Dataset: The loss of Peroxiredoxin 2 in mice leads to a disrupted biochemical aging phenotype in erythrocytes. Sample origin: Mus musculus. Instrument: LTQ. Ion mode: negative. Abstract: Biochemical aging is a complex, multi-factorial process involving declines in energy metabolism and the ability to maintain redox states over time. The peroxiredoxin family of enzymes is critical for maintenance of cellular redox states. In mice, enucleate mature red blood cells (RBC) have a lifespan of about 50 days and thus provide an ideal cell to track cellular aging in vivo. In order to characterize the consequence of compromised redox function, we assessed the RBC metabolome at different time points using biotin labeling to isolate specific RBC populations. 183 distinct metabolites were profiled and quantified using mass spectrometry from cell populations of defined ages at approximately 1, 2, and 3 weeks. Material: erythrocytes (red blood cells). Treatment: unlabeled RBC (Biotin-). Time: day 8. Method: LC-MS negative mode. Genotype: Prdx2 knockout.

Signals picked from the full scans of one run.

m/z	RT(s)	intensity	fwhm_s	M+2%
626.9	281	2.2e3	5	-
435.0	281	2.0e3	4	-
456.0	281	2.0e3	3	-
468.6	281	2.0e3	5	-
475.0	281	1.9e3	4	-
431.5	281	1.8e3	8	-
619.3	281	1.8e3	4	-
393.4	281	1.4e3	4	-
453.2	281	1.4e3	9	-
480.6	281	1.4e3	2	-
351.3	281	1.4e3	3	-
524.0	282	1.5e4	3	21
330.6	282	7.6e3	8	-
546.2	282	2.6e3	13	-
262.3	282	2.4e3	5	-
362.8	282	2.1e3	11	-
359.2	282	2.1e3	3	-
490.7	282	1.7e3	4	-
406.0	282	1.5e3	5	-
561.1	282	1.5e3	8	-
504.4	282	3.0e3	4	-
541.5	282	1.9e3	4	-
470.4	282	1.5e3	5	-
432.8	282	1.5e3	12	-
666.0	282	1.4e3	4	-
467.9	282	1.4e3	4	-
575.6	282	1.4e3	4	-
373.6	283	3.8e3	4	-
498.4	283	1.9e3	6	-
394.8	283	1.7e3	4	-
485.6	283	1.6e3	4	-
641.7	283	1.5e3	2	-
454.1	283	1.4e3	7	-
668.2	283	1.4e3	4	-
549.2	283	1.4e3	7	-
339.3	283	3.2e3	4	-
436.8	283	3.0e3	4	-
502.7	283	2.4e3	6	-
435.7	283	2.1e3	2	-
352.3	283	1.9e3	8	-
246.3	283	1.8e3	5	-
414.1	283	1.6e3	2	-
445.4	283	1.5e3	3	-
392.3	283	1.5e3	4	-
514.5	283	1.4e3	8	-
192.1	284	5.0e3	4	-
322.8	284	2.5e3	2	-
478.6	284	2.5e3	3	-
429.6	284	2.4e3	8	-
542.3	284	2.1e3	3	-
460.2	284	1.7e3	3	-
574.7	284	1.4e3	4	-
496.7	284	1.4e3	5	-
591.8	284	2.8e3	7	-
593.2	284	2.5e3	4	-
540.4	284	1.5e3	4	-
463.9	284	1.5e3	5	-
390.6	284	1.4e3	4	-
334.0	284	5.7e3	4	-
370.7	284	3.0e3	15	-
216.2	284	2.4e3	4	-
457.3	284	1.9e3	5	-
288.2	284	1.9e3	4	-
436.0	284	1.8e3	5	-
386.1	284	1.7e3	7	-
289.1	284	1.6e3	4	-
414.8	284	1.6e3	5	-
530.8	284	1.4e3	7	-
443.7	284	1.4e3	4	-
328.7	285	4.6e3	8	-
300.7	285	3.4e3	8	-
412.6	285	2.5e3	7	-
340.8	285	2.3e3	6	-
538.7	285	1.6e3	6	-
790.7	285	1.5e3	4	-
337.0	285	1.5e3	2	-
804.3	285	1.4e3	4	-
796.7	285	1.4e3	4	-
732.7	285	1.4e3	4	-
399.3	285	2.6e3	4	-
415.3	285	2.3e3	4	-
344.2	285	2.0e3	6	-
397.6	285	1.9e3	6	-
442.5	285	1.9e3	9	-
384.6	285	1.7e3	12	-
359.6	285	1.6e3	3	-
353.3	285	1.6e3	17	-
467.2	285	1.5e3	3	-
453.5	285	1.4e3	4	-
414.5	285	1.4e3	3	-
475.6	286	2.2e3	7	-
407.1	286	2.1e3	2	-
398.4	286	2.0e3	2	-
347.0	286	1.8e3	6	-
423.2	286	1.7e3	8	-
350.8	286	1.6e3	6	-
381.5	286	1.5e3	3	-
310.2	286	3.1e3	2	-
389.2	286	2.5e3	6	-
480.4	286	2.0e3	5	-
568.6	286	1.7e3	3	-
546.6	286	1.6e3	5	-
326.6	287	4.6e3	10	-
438.0	287	2.8e3	2	-
461.0	287	2.0e3	3	-
584.5	287	2.0e3	4	-
476.7	287	1.8e3	4	-
391.5	287	1.7e3	5	-
456.7	287	1.6e3	3	-
602.0	287	1.5e3	5	-
424.2	287	4.3e3	5	-
345.1	287	2.7e3	9	-
417.3	287	2.6e3	7	-
304.3	287	2.3e3	2	-
462.7	287	2.1e3	3	-
396.8	287	2.0e3	13	-
247.1	287	1.9e3	7	-
481.6	287	1.7e3	5	-
348.0	287	1.6e3	8	-
321.4	287	1.6e3	8	-
520.6	287	1.4e3	2	-
395.6	288	2.5e3	8	-
488.6	288	1.7e3	8	-
493.9	288	1.5e3	4	-
356.7	288	6.2e3	18	-
358.8	288	2.5e3	3	-
398.6	288	2.1e3	3	-
573.5	288	1.5e3	2	-
379.9	289	4.9e3	2	-
381.9	289	3.9e3	3	-
441.5	289	3.7e3	5	-
443.2	289	2.4e3	4	-
646.5	289	2.3e3	4	-
366.4	289	2.0e3	3	-
434.6	289	1.9e3	7	-
440.5	289	5.4e3	17	-
208.2	289	3.7e3	4	-
287.1	289	2.4e3	2	-
381.0	289	2.2e3	3	-
431.6	289	1.8e3	6	-
420.1	289	1.7e3	2	-
405.2	289	1.7e3	5	-
513.2	289	1.4e3	4	-
657.1	289	1.4e3	5	-
315.3	289	4.9e3	3	-
268.5	289	3.4e3	4	-
502.4	289	2.6e3	4	-
400.2	289	2.4e3	3	-
416.6	289	2.3e3	7	-
378.0	289	2.2e3	3	-
446.7	289	2.2e3	7	-
352.9	289	1.9e3	6	-
428.8	289	1.9e3	9	-
585.8	289	1.9e3	4	-
393.2	289	1.8e3	4	-
367.7	289	1.8e3	4	-
707.7	289	1.5e3	2	-
532.8	289	1.4e3	4	-
728.0	289	1.4e3	4	-
299.3	290	1.1e4	2	-
405.8	290	1.9e3	4	-
565.0	290	1.8e3	4	-
634.6	290	1.7e3	3	-
409.6	290	1.7e3	10	-
369.6	290	1.7e3	3	-
493.6	290	1.6e3	4	-
623.7	290	1.6e3	6	-
567.0	290	1.4e3	2	-
266.5	290	5.6e3	3	-
120.2	290	5.1e3	49	-
397.5	290	2.1e3	5	-
518.9	290	1.8e3	4	-
451.6	290	1.6e3	4	-
496.5	290	1.4e3	2	-
500.6	291	2.6e3	7	-
484.5	291	2.4e3	3	-
733.7	291	1.8e3	3	-
447.7	291	1.7e3	7	-
671.4	291	1.6e3	4	-
308.3	291	1.5e3	8	-
433.6	291	1.4e3	3	-
345.5	291	1.1e4	2	-
238.2	291	9.6e3	2	-
344.6	291	8.7e3	2	-
343.5	291	5.5e3	1	-
340.5	291	2.4e3	2	-
417.5	291	2.4e3	3	-
818.1	291	1.8e3	3	-
451.0	291	1.8e3	6	-
554.2	291	1.5e3	5	-
398.3	291	1.4e3	4	-
495.2	291	1.4e3	4	-
572.2	292	4.2e3	2	-
338.5	292	3.7e3	5	-
328.3	292	3.7e3	7	-
355.3	292	2.3e3	4	-
582.3	292	2.1e3	4	-
140.4	292	1.9e3	4	-
574.2	292	1.6e3	4	-
436.6	292	1.4e3	4	-
242.4	292	5.8e3	6	-
372.8	292	5.3e3	23	-
326.2	292	3.4e3	5	-
329.6	292	3.0e3	3	-
427.5	292	2.2e3	3	-
460.6	292	1.9e3	5	-
455.6	292	1.5e3	9	-
449.8	292	1.5e3	6	-
444.9	292	1.4e3	5	-
606.0	292	1.4e3	4	-
516.3	293	4.4e3	2	-
350.8	293	2.9e3	2	-
324.4	293	2.6e3	2	-
520.6	293	1.9e3	4	-
558.7	293	1.8e3	3	-
641.1	293	1.8e3	4	-
470.8	293	1.7e3	4	-
544.2	293	1.6e3	3	-
310.2	293	1.6e3	8	-
430.9	293	1.6e3	4	-
321.6	293	1.5e3	4	-
608.3	293	1.5e3	2	-
430.0	293	1.4e3	6	-
316.5	293	6.1e3	10	-
412.9	293	2.4e3	5	-
388.5	293	2.3e3	6	-
473.9	293	2.1e3	5	-
439.5	293	1.7e3	7	-
794.4	293	1.6e3	3	-
457.1	293	1.5e3	3	-
525.9	293	1.4e3	3	-
401.0	293	5.7e3	10	-
206.3	293	3.5e3	8	-
194.0	293	2.8e3	3	-
420.6	293	1.9e3	6	-
464.7	293	1.5e3	3	-
308.9	294	3.1e3	3	-
538.3	294	2.2e3	4	-
540.5	294	1.9e3	3	-
454.6	294	1.6e3	8	-
686.4	294	1.4e3	3	-
178.2	294	7.1e3	3	-
160.2	294	5.8e3	2	-
217.1	294	3.8e3	3	-
542.3	294	2.9e3	5	-
296.4	294	2.8e3	6	-
263.1	294	2.5e3	4	-
391.1	294	2.2e3	5	-
347.2	294	2.1e3	2	-
370.2	294	2.0e3	3	-
394.7	294	1.7e3	4	-
590.6	294	1.5e3	4	-
630.4	294	1.4e3	4	-
350.6	295	5.8e3	2	-
426.0	295	4.9e3	1	-
315.3	295	4.7e3	4	-
194.3	295	4.6e3	6	-
224.2	295	4.2e3	4	-
588.3	295	4.0e3	3	-
367.4	295	3.9e3	3	-
361.9	295	3.5e3	2	-
419.3	295	3.4e3	4	-
503.7	295	3.3e3	3	-
433.2	295	3.2e3	3	-
583.6	295	3.2e3	3	-
335.5	295	3.1e3	2	-
546.5	295	2.8e3	4	-
562.8	295	2.4e3	2	-
452.6	295	2.4e3	3	-
552.2	295	2.3e3	2	-
538.9	295	2.2e3	4	-
493.0	295	2.1e3	2	-
666.6	295	2.0e3	2	-
674.2	295	1.9e3	2	-
612.5	295	1.9e3	3	-
454.2	295	1.9e3	4	-
548.3	295	1.6e3	3	-
611.4	295	1.6e3	4	-
708.0	295	1.6e3	3	-
849.3	295	1.6e3	4	-
252.0	295	1.2e4	3	-
422.7	295	6.5e3	4	-
685.1	295	4.3e3	3	-
344.1	295	4.1e3	3	-
445.8	295	3.7e3	2	-
447.2	295	3.2e3	4	-
477.3	295	2.7e3	2	-
670.5	295	2.6e3	2	-
412.4	295	2.5e3	4	-
843.4	295	2.4e3	2	-
640.4	295	2.3e3	4	-
582.7	295	2.0e3	7	-
517.4	295	2.0e3	6	-
531.9	295	1.8e3	7	-
368.6	295	1.8e3	7	-
557.1	295	1.8e3	6	-
407.2	295	1.8e3	7	-
739.3	295	1.8e3	2	-
596.7	295	1.8e3	3	-
577.9	295	1.7e3	4	-
482.0	295	1.6e3	3	-
527.0	295	1.4e3	3	-
712.5	295	1.4e3	4	-
380.5	295	1.4e4	2	-
250.8	295	1.3e4	12	-
379.7	295	1.2e4	2	-
108.2	295	6.2e3	2	-
210.2	295	6.0e3	2	-
300.5	295	4.9e3	3	-
234.2	295	4.7e3	3	-
302.2	295	4.7e3	3	-
344.6	295	4.3e3	3	-
389.2	295	3.7e3	2	-
523.5	295	3.6e3	4	-
483.2	295	3.3e3	3	-
336.4	295	3.2e3	4	-
414.9	295	3.2e3	3	-
622.5	295	2.7e3	2	-
347.9	295	2.7e3	2	-
631.4	295	2.6e3	1	-
260.1	295	2.6e3	5	-
511.4	295	2.5e3	3	-
788.7	295	2.2e3	3	-
437.1	295	2.2e3	6	-
654.2	295	2.1e3	2	-
409.0	295	1.7e3	6	-
726.5	295	1.6e3	8	-
386.4	295	1.5e3	4	-
854.1	295	1.4e3	2	-
376.2	296	1.2e4	2	-
316.3	296	5.4e3	2	-
610.7	296	5.0e3	1	-
286.5	296	5.0e3	5	-
472.0	296	3.9e3	4	-
416.9	296	2.8e3	6	-
378.2	296	2.6e3	4	-
586.5	296	2.3e3	4	-
683.4	296	2.3e3	5	-
374.3	296	2.0e3	8	-
645.4	296	1.9e3	2	-
782.4	296	1.8e3	3	-
421.6	296	1.7e3	3	-
741.9	296	1.5e3	4	-
480.2	296	6.4e3	2	-
266.4	296	6.3e3	4	-
323.2	296	5.4e3	4	-
606.0	296	2.9e3	3	-
489.3	296	2.8e3	4	-
428.2	296	2.8e3	3	-
410.5	296	2.1e3	4	-
491.5	296	1.7e3	4	-
356.1	297	4.0e3	3	-
387.1	297	2.9e3	4	-
292.3	297	2.4e3	5	-
408.4	297	2.0e3	5	-
588.9	297	1.4e3	3	-
360.2	297	9.4e3	2	-
361.3	297	4.6e3	1	-
275.0	297	3.4e3	3	-
340.5	297	3.2e3	3	-
350.2	297	2.7e3	4	-
335.4	297	2.5e3	4	-
446.3	297	2.5e3	5	-
392.1	297	2.4e3	5	-
383.4	297	2.3e3	2	-
427.0	297	1.9e3	6	-
441.2	297	1.8e3	3	-
656.4	297	1.6e3	4	-
311.2	298	1.2e4	3	-
170.4	298	7.6e3	4	-
229.9	298	4.7e3	2	-
919.3	298	3.1e3	2	-
379.2	298	2.6e3	4	-
466.5	298	2.2e3	4	-
502.5	298	2.0e3	4	-
393.7	298	2.0e3	3	-
442.8	298	1.8e3	3	-
250.3	298	1.0e4	3	-
308.8	298	3.6e3	3	-
434.4	298	2.6e3	5	-
485.3	298	2.5e3	2	-
556.1	298	2.2e3	3	-
602.4	298	2.1e3	2	-
902.0	298	1.6e3	3	-
570.2	298	1.5e3	3	-
456.3	298	4.0e3	2	-
425.0	298	3.1e3	7	-
457.3	298	2.4e3	3	-
395.0	298	2.0e3	3	-
666.3	298	2.0e3	8	-
290.3	298	1.8e3	2	-
858.6	298	1.6e3	2	-
286.9	299	4.2e3	4	-
160.5	299	4.1e3	3	-
397.1	299	3.7e3	8	-
506.7	299	2.4e3	8	-
526.4	299	2.1e3	5	-
421.3	299	1.6e3	4	-
455.3	299	1.5e3	3	-
524.5	299	1.5e3	6	-
